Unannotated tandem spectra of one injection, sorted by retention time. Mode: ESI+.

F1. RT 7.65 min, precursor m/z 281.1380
281.1378:100 263.1642:17 263.1268:14 207.1014:22 189.0910:29 179.1063:13 165.0909:9 161.0963:41 147.1173:10 147.0807:25 143.0857:10 135.0417:9 133.1014:19 121.1014:12 119.0858:25 107.0855:9 105.0700:13 91.0543:10

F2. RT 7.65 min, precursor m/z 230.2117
230.2119:16 212.2011:30 195.1744:64 177.1639:100 139.1116:18 135.1169:29 125.0962:23 121.1014:47 111.1169:16 111.0804:18 109.1014:14 107.0856:24 97.1013:50 97.0651:18 95.0857:44 93.0700:18 83.0857:41 81.0701:31

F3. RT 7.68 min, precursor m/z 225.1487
225.1481:24 207.1381:23 193.1224:100 175.1118:33 163.1118:21 157.1014:28 149.0963:24 147.1170:32 133.1012:21 121.1013:23 119.0855:30 105.0700:23 95.0492:46 91.0543:21 83.0857:50 83.0493:23 81.0701:22 81.0337:94

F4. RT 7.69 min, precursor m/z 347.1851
347.1836:100 329.1740:29 301.1792:16 287.1638:8 283.1683:14 269.1539:11 209.1324:9 198.1855:10 171.1164:11 159.1167:9 157.1014:10 145.1011:13 121.1012:9 119.0857:12 109.1013:8 107.0855:12 95.0856:11 81.0700:10

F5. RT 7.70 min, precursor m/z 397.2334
379.2217:5 293.1489:6 267.1701:7 230.1463:6 229.1438:4 211.0715:18 193.0608:100 175.0503:21 167.0817:20 149.0711:18 119.1068:7 107.0856:3 105.0911:7 101.0961:11 87.0804:6 83.0857:26

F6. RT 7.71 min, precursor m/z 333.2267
315.2180:87 315.1616:41 287.1637:23 269.1531:23 229.1416:26 215.1277:38 211.1323:39 159.1173:21 147.0654:65 145.1013:23 133.1011:20 129.0547:90 119.0857:19 111.0441:100 101.0598:64 87.0441:19 83.0857:88 83.0494:18

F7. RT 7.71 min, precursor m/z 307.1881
307.1876:100 289.1795:10 289.1434:7 271.1691:6 261.1485:4 247.1331:4 229.1221:5 187.1118:5 173.1325:5 173.0961:5 171.1172:5 161.0960:5 159.1171:8 145.1011:6 121.1009:5 119.0856:5 107.0855:5 95.0854:8

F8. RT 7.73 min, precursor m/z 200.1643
200.1643:9 183.1380:25 165.1275:47 147.1168:63 137.1324:10 123.1168:18 121.1012:15 119.0856:14 107.0855:7 105.0699:15 99.0805:10 97.0648:8 95.0856:99 91.0543:9 85.0649:56 83.0857:7 81.0701:100 79.0544:7

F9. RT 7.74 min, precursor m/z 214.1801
214.1802:100 197.1535:13 182.1540:21 165.1273:13 164.1434:7 147.1169:27 123.1169:9 121.1012:10 119.0855:12 107.0855:5 105.0701:12 99.0804:4 95.0856:14 93.0699:4 91.0543:11 83.0857:3 81.0701:34 79.0545:5

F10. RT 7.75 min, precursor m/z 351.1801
351.1773:100 333.2027:26 333.1705:33 315.1947:20 315.1578:25 305.1737:23 287.1633:30 273.1484:17 245.1533:15 227.1434:16 189.1270:17 161.0960:15 159.1172:18 145.1010:16 121.1010:21 109.1011:20 107.0855:24 93.0698:19

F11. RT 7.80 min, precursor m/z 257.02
230.0136:35 172.9557:100 100.1121:3 86.0602:75

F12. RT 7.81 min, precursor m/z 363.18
363.1779:100 345.2060:11 345.1694:28 331.1528:12 327.1585:11 317.1768:13 299.1635:20 271.1697:16 257.1537:11 197.1327:11 183.1167:10 171.1169:11 157.1015:11 147.1172:11 145.1013:11 107.0855:12 105.0700:12 93.0699:12

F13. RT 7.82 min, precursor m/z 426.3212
426.3218:100 409.1872:5 408.3086:9 391.1749:5 385.1632:5 366.3015:11 348.2906:6 170.1176:7 137.0961:14 133.1011:5 121.1012:6 119.0857:5 109.1015:11 107.0856:10 95.0855:11 93.0699:7 88.0394:8 81.0701:7

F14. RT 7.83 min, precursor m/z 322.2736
322.2738:100 304.1601:1 290.2475:15 198.1490:6 160.1119:1 138.1277:21 136.0754:1

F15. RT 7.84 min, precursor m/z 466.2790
466.2809:76 448.2697:100 234.1495:10 222.1499:4 142.0863:10 128.0707:4 125.0597:3 124.0761:6 102.0550:18 84.0445:11

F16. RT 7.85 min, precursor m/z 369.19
369.1915:100 333.2051:6 333.1689:9 319.1538:5 305.1748:5 287.1655:5 273.1477:5 245.1533:5 199.1123:6 189.1282:5 161.0955:5 145.1010:11 135.0800:5 131.0854:5 119.0855:6 111.0806:5 109.1009:10 95.0855:7

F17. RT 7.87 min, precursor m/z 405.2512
387.2182:5 387.1745:10 373.1629:5 359.1846:5 345.1692:6 214.1203:100 189.0908:5 187.1119:4 161.0959:4 133.1012:5 119.0856:5 107.0853:5

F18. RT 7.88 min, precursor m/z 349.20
349.1995:100 331.1895:24 331.1525:12 313.1795:11 303.1585:10 285.1842:16 257.1533:10 243.1376:11 197.1323:9 159.1167:11 157.1010:12 145.1013:11 133.1015:13 131.0856:11 119.0858:13 107.0855:12 95.0855:10 81.0701:11

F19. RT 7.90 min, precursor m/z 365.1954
365.1936:100 347.1850:32 329.1738:26 319.1904:17 301.1792:22 287.1641:29 269.1528:15 173.1327:18 171.1171:17 159.1168:21 157.1014:24 145.1014:20 133.1011:17 119.0857:18 107.0856:21 105.0699:27 93.0700:18 85.0650:22

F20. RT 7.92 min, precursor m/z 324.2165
289.1793:16 233.1172:6 231.1384:5 203.1434:4 155.1068:4 151.0755:100 137.0963:5 127.1117:3 109.1013:93 109.0649:50 95.0493:4

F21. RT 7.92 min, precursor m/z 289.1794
289.1792:25 271.1696:6 233.1172:8 231.1384:5 203.1433:5 187.1482:7 185.1322:5 175.0753:7 159.1168:4 151.0755:100 145.1012:9 137.0961:5 133.1012:7 119.0853:4 109.1012:20 109.0649:42 95.0492:18 90.9766:7

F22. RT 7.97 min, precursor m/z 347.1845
347.1834:100 329.1736:22 315.1585:8 311.1638:9 301.1793:11 283.1683:12 209.1331:9 195.1162:9 185.1321:8 171.1167:9 159.1172:9 157.1013:10 145.1013:8 121.1014:8 121.0648:8 119.0856:8 95.0856:9 93.0700:8

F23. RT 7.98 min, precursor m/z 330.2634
281.1377:12 253.1799:35 235.1694:100 217.1591:89 205.1585:13 199.1481:64 187.1482:25 177.1274:13 175.1123:12 173.1326:66 161.0964:20 159.1170:78 157.1013:30 147.1170:19 143.0857:20 133.1012:19 121.1014:13 119.0856:21

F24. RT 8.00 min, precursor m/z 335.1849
335.1830:100 317.2108:26 317.1746:28 299.2000:15 289.1797:15 271.1689:18 261.1476:17 233.1526:15 173.1325:15 159.1169:17 157.1012:14 145.1011:17 133.1008:14 121.1014:18 119.0856:16 109.1012:17 107.0855:17 95.0856:14

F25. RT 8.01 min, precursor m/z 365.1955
365.1936:100 347.1849:38 329.1761:24 305.1747:14 301.1791:27 287.1631:21 283.1682:18 171.1169:17 159.1164:21 157.1013:16 149.0961:14 145.1011:19 121.1010:14 119.0855:17 109.0649:16 107.0856:16 105.0700:14 95.0854:16

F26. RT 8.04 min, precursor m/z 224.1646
224.1645:100 206.1540:78 178.1217:6 165.0549:6 164.1069:24 163.0992:4 155.9747:3 152.1072:4 150.0913:4 150.0269:4 93.0697:3

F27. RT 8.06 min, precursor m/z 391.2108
391.2094:100 373.2007:9 373.1617:3 359.1843:6 359.1468:5 345.2058:4 327.1948:4 327.1595:2 243.1386:4 167.0337:5 163.0746:2 159.1172:5 157.1013:4 149.0235:66 147.1167:4 119.0854:2 107.0853:5 95.0856:5

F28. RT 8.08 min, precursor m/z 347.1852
347.1839:100 329.2104:10 329.1738:25 301.1793:11 291.1235:12 287.1640:8 283.1704:10 269.1541:7 255.1744:7 173.1322:7 171.1171:7 147.1172:8 145.1011:10 135.0803:8 119.0856:9 109.1012:8 107.0855:10 95.0857:7

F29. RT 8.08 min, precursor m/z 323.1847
323.1834:100 305.1737:68 287.1637:50 277.1800:18 259.1690:33 245.1530:19 189.1276:19 175.1119:17 171.1171:23 157.1010:22 145.1007:22 133.1013:24 121.1012:20 119.0854:19 107.0857:23 105.0700:19 95.0856:20 93.0698:17

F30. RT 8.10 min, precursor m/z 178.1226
178.1227:100 119.0492:42 91.0543:12

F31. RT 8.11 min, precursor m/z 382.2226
365.1962:49 347.1855:100 329.1743:10 319.1895:20 301.1792:30 291.1950:18 283.1693:7 273.1848:21 255.1754:7 245.1179:7 221.1174:4 217.1220:6 195.1380:10 193.1218:4 147.1170:8 139.0755:8 125.0598:7 81.0700:5

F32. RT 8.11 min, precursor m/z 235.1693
235.1692:84 217.1590:100 217.1227:9 199.1481:15 194.1539:7 189.1267:7 179.1068:6 175.1122:12 161.1325:7 161.0958:7 159.1168:10 157.1008:8 147.1169:10 133.1010:13 119.0858:10 107.0855:8 105.0700:8 93.0699:8

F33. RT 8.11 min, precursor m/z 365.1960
365.1935:57 347.1853:100 329.1741:18 319.1896:32 301.1792:53 291.1946:29 283.1696:18 273.1847:41 217.1224:21 161.1326:18 159.1168:20 147.1165:21 145.1014:19 135.1167:18 133.1015:22 125.0600:21 119.0855:19 81.0702:20

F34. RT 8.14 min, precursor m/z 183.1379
183.1380:4 151.1118:23 133.1012:58 125.0961:77 123.1169:7 107.0856:5 105.0700:8 93.0700:100 91.0543:7 81.0701:5

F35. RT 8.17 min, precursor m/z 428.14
411.1112:5 268.1236:7 267.1198:4 243.0546:8 228.0925:13 227.0891:14 209.0939:6 203.0243:5 202.1158:6 201.1118:6 185.0132:19 183.0626:5 151.0521:45 112.0473:3 111.0441:8 93.0103:100

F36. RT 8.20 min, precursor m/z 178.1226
178.1227:100 119.0492:44 91.0543:12

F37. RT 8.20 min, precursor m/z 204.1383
204.1382:16 172.1122:100 157.0888:9 144.0807:3 130.0652:14 122.0600:8

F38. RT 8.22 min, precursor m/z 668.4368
668.4374:100 650.4269:14 632.4091:3 298.2007:9 280.1908:5 175.1481:4 155.1066:5 137.0968:4 135.1168:3 133.1012:4 121.1012:9 119.0856:4 111.0806:6 109.1010:3 107.0855:6 93.0699:3 88.0394:20 81.0701:4

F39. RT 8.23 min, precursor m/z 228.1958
228.1960:14 211.1694:12 193.1588:30 175.1482:73 151.1482:12 147.1169:11 137.0962:10 133.1012:22 119.0857:18 111.0804:11 109.1012:64 105.0697:8 97.1013:29 97.0651:8 95.0856:100 93.0700:13 83.0857:37 81.0701:43

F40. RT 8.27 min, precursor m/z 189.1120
189.1123:36 175.0967:4 157.0861:27 143.1068:10 139.0754:28 129.0910:5 121.0650:3 111.0805:64 97.0647:3 95.0854:4 93.0700:7 83.0857:100

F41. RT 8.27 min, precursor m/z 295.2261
295.2259:100 277.2158:84 235.1309:46 221.1167:30 165.1272:37 147.1169:30 133.1014:34 125.0961:41 121.1011:39 119.0856:34 109.1013:38 109.0651:28 107.0855:71 105.0701:26 97.1012:28 95.0857:37 93.0699:34 81.0701:46

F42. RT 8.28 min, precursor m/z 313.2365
295.2263:88 277.2159:54 183.1381:23 165.1278:21 155.1068:20 149.0960:15 147.1171:21 139.1117:24 121.1013:38 119.0858:22 113.0961:100 109.1011:18 107.0854:23 105.0699:17 95.0856:40 93.0700:23 85.1013:83 81.0701:38

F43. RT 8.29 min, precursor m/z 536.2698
501.2336:7 373.1861:23 187.0966:100 169.0863:6 129.0546:6 111.0441:20 101.0597:7

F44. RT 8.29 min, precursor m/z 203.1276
189.1121:10 161.0810:56 157.0862:7 147.0652:9 143.0704:74 139.0754:5 129.0911:4 129.0546:41 115.0754:64 111.0805:9 111.0441:100 101.0598:13 97.0649:9 83.0857:12 83.0493:11

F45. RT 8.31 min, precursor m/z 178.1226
178.1227:100 119.0492:42 91.0543:13

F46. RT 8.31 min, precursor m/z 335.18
335.1831:100 317.2106:14 317.1740:29 299.1624:14 289.1788:14 271.1689:17 261.1462:18 257.1535:19 211.1479:14 171.1169:14 161.0961:13 159.1169:18 147.1171:13 145.1013:13 121.1010:16 119.0858:17 107.0856:17 95.0857:16

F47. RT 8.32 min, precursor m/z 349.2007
349.1986:100 331.1895:30 331.1527:9 313.1788:15 303.1938:11 289.1783:10 285.1844:15 271.1684:12 161.0965:10 145.1011:10 133.1012:12 121.1013:12 109.1012:9 107.0855:14 105.0700:9 95.0856:11 93.0699:10 81.0701:13

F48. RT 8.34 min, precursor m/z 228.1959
228.1960:14 211.1692:13 193.1587:30 175.1482:73 151.1483:14 147.1166:10 137.0962:12 133.1013:25 119.0856:19 111.0803:12 109.1013:72 107.0857:9 97.1013:30 97.0649:10 95.0855:100 93.0700:13 83.0857:34 81.0701:43

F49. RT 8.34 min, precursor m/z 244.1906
212.1646:100 194.1537:6 184.1696:5 177.1274:4 167.1431:14 166.1591:21 159.1169:6 149.1326:27 121.1012:4 111.0805:4 107.0855:5 97.0649:4 95.0855:4 93.0699:7 83.0857:9 81.0700:7

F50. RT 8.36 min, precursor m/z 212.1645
212.1646:100 194.1539:9 184.1690:11 167.1432:17 166.1591:82 153.1274:21 149.1326:56 135.1168:24 121.1010:11 111.0804:10 107.0856:22 100.0760:10 97.0650:15 95.0855:15 93.0700:22 88.9527:19 83.0857:32 81.0700:22

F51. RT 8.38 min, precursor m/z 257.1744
257.1745:100 240.2323:15 183.1382:10 165.1275:26 147.1169:39 137.1323:13 123.1169:10 121.1010:14 119.0859:17 109.1012:16 107.0858:10 105.0703:18 95.0856:80 93.0698:11 91.0542:28 85.0650:33 83.0857:10 81.0701:79

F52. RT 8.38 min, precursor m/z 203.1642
189.1122:5 161.0809:6 153.1275:70 143.0705:8 135.1168:100 129.0543:5 115.0753:11 111.1168:13 111.0805:15 111.0442:14 109.1011:11 107.0855:30 97.0649:30 95.0856:24 93.0700:29 83.0857:26 81.0701:16 79.0545:10

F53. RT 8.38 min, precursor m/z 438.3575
438.3560:16 420.3474:100 403.2133:6 402.3373:42 384.3266:11 294.2420:6 101.0598:7

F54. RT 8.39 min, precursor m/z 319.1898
319.1884:100 301.1791:29 301.1429:11 287.1628:10 283.1688:10 273.1844:13 273.1480:10 227.1438:14 185.1326:10 171.1169:12 157.1013:10 145.1010:18 133.1013:10 131.0854:10 119.0854:13 105.0699:12 95.0859:14 93.0699:11

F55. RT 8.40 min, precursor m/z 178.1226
178.1227:100 119.0492:41 91.0543:12

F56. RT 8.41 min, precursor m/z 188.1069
188.1070:44 173.0836:5 170.0965:100 160.1121:22 146.0965:25 145.0885:6 145.0516:4 144.0808:18 143.0856:5 132.0807:4 120.0443:9 118.0649:3 95.0492:10 94.0652:25 93.0574:5

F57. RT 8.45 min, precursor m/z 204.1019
204.1018:100 189.0784:43 176.1066:6 139.9819:3 126.0549:2 95.0854:1 84.9598:1

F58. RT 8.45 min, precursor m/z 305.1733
305.1721:100 287.1994:15 287.1636:36 269.1532:11 259.1690:17 245.1539:11 213.0924:15 173.1324:10 171.1171:11 163.0754:11 159.1171:16 157.1011:12 145.1010:11 133.1008:10 121.1012:12 119.0857:11 107.0854:13 95.0854:14

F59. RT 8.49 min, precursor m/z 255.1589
255.1582:10 195.1380:100 193.1589:3 191.1425:4 167.1432:8 151.1483:10 149.1326:10 139.0754:11 137.0961:7 135.0805:4 125.0960:4 109.1012:14 107.0855:3 95.0856:5

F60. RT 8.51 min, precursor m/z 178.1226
178.1227:100 119.0492:42 91.0543:12

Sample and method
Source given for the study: environmental samples
Acquired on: Q Exactive
Study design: Non-targeted LC-MS/MS of dissolved organic matter extracted from coral reef seawater collected during a cruise across several reef sites. The design compares reef water samples from different sites, with system blanks as controls.
Run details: material: coral reef seawater dissolved organic matter; setting: coral reef; extract: PPL solid phase extraction
Data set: Coral Reef DOM - HRAMP
Accession: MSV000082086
